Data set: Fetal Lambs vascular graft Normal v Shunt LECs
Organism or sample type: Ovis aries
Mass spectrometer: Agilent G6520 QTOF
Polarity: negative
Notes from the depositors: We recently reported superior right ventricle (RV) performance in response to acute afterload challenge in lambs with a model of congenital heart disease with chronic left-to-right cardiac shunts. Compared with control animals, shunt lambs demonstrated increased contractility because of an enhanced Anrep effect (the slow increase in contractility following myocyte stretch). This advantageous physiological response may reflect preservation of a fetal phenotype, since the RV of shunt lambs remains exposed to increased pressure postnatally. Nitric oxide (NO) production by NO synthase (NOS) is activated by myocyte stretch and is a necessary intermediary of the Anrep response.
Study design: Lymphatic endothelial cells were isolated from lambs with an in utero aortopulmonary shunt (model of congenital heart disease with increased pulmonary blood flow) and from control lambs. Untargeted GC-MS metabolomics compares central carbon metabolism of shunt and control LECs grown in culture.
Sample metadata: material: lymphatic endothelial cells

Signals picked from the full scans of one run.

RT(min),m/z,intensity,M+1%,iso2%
5.15,490.932,2.1e3,-,-
5.15,750.966,2.0e3,-,-
5.15,856.965,1.9e3,-,-
5.15,768.996,1.9e3,-,-
5.15,104.953,1.7e3,-,-
5.15,874.951,1.6e3,-,-
5.15,938.948,1.5e3,-,-
5.15,1006.928,1.5e3,-,-
5.15,749.087,1.5e3,-,-
5.15,254.901,1.4e3,-,-
5.15,393.995,1.4e3,-,-
5.16,552.037,4.0e3,-,-
5.16,285.025,3.9e3,-,-
5.16,432.965,3.7e3,-,-
5.16,574.992,3.3e3,-,-
5.16,421.082,3.3e3,-,-
5.16,639.002,3.1e3,-,-
5.16,797.015,2.9e3,-,-
5.16,258.078,2.5e3,-,-
5.16,754.992,2.4e3,-,-
5.16,721.000,2.3e3,-,-
5.16,731.012,2.3e3,-,-
5.16,445.991,2.2e3,-,-
5.16,577.030,2.0e3,-,-
5.16,342.981,2.0e3,-,-
5.16,316.892,1.9e3,-,-
5.16,816.937,1.9e3,-,-
5.16,780.030,1.8e3,-,-
5.16,946.973,1.7e3,-,-
5.16,407.066,1.7e3,-,-
5.16,826.985,1.7e3,-,-
5.16,818.937,1.7e3,-,-
5.16,357.019,1.6e3,-,-
5.16,846.981,1.6e3,-,-
5.16,900.933,1.5e3,-,-
5.16,1072.946,1.4e3,-,-
5.18,822.958,1.7e3,-,-
5.18,802.982,1.5e3,-,-
5.20,854.981,2.0e3,-,-
5.20,924.942,1.9e3,-,-
